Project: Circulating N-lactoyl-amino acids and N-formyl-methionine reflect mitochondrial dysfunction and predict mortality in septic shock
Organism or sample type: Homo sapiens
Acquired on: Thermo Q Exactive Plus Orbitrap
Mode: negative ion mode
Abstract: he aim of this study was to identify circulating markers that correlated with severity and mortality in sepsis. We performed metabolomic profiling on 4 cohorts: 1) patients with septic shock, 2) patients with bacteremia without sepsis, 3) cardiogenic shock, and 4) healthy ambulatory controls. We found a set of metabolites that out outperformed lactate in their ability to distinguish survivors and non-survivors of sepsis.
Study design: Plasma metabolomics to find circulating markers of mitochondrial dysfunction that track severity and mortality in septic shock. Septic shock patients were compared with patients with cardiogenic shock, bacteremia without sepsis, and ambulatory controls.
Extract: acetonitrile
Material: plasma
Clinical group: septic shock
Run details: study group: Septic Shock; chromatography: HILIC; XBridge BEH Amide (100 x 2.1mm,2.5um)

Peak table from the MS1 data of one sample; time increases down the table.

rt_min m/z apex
5.82 305.000 5.6e5
5.82 171.028 4.9e5
5.82 537.017 4.8e5
5.82 809.023 4.7e5
5.82 850.023 4.6e5
5.82 76.257 4.3e5
5.82 469.001 3.8e5
5.82 645.016 2.8e5
5.82 891.024 2.7e5
5.82 698.024 1.9e5
5.82 73.002 1.4e5
5.84 305.047 7.1e5
5.84 862.003 5.2e5
5.84 534.017 4.6e5
5.84 308.031 4.5e5
5.84 469.057 4.4e5
5.84 727.019 4.3e5
5.84 140.110 4.3e5
5.84 387.060 3.9e5
5.84 128.005 3.1e5
5.84 174.037 3.0e5
5.84 897.509 2.9e5
5.84 955.988 2.0e5
5.84 850.525 1.8e5
5.84 88.563 1.6e5
5.84 125.993 1.5e5
5.84 691.194 1.5e5
5.86 209.004 9.0e5
5.86 401.130 8.0e5
5.86 121.044 4.1e5
5.86 113.993 3.9e5
5.86 118.970 3.4e5
5.86 183.014 3.1e5
5.86 862.506 2.3e5
5.86 124.999 1.7e5
5.86 82.114 1.5e5
5.88 141.005 9.5e5
5.88 452.014 9.4e5
5.88 141.031 7.2e5
5.88 780.000 6.5e5
5.88 155.033 4.2e5
5.88 79.451 3.8e5
5.88 305.205 3.0e5
5.88 223.133 2.7e5
5.88 140.897 2.2e5
5.88 701.023 1.9e5
5.90 141.037 9.4e5
5.90 495.056 8.7e5
5.90 210.050 8.7e5
5.90 801.087 6.8e5
5.90 577.059 5.8e5
5.90 743.045 5.0e5
5.90 661.041 3.6e5
5.90 944.006 2.5e5
5.90 223.038 2.5e5
5.90 125.036 2.0e5
5.90 140.009 2.0e5
5.90 280.979 1.8e5
5.92 223.029 8.3e5
5.92 128.035 7.2e5
5.92 838.042 2.8e5
5.92 879.547 2.0e5
5.94 140.994 8.8e5
5.94 141.936 7.0e5
5.94 140.107 6.6e5
5.94 387.278 1.8e5
5.96 258.047 9.0e5
5.96 340.051 8.4e5
5.96 400.072 8.0e5
5.96 176.044 6.5e5
5.96 422.054 5.7e5
5.96 482.075 4.9e5
5.96 304.842 3.6e5
5.96 756.039 2.9e5
5.96 504.057 2.6e5
5.96 386.771 2.4e5
5.96 792.483 2.2e5
5.96 961.549 1.9e5
5.96 636.044 1.9e5
5.96 106.042 1.7e5
5.96 95.025 1.4e5
5.98 517.061 7.9e5
5.98 920.046 5.6e5
5.98 599.064 5.5e5
5.98 350.045 5.3e5
5.98 564.078 3.6e5
5.98 268.042 3.5e5
5.98 79.452 3.2e5
5.98 432.048 3.2e5
5.98 293.034 1.7e5
6.00 295.052 5.4e5
6.00 377.055 3.8e5
6.00 97.027 3.3e5
6.00 459.059 2.8e5
6.00 511.027 2.4e5
6.01 141.033 8.1e5
6.01 710.982 2.6e5
6.01 222.982 1.7e5
6.03 113.036 2.1e5
6.03 73.002 1.8e5
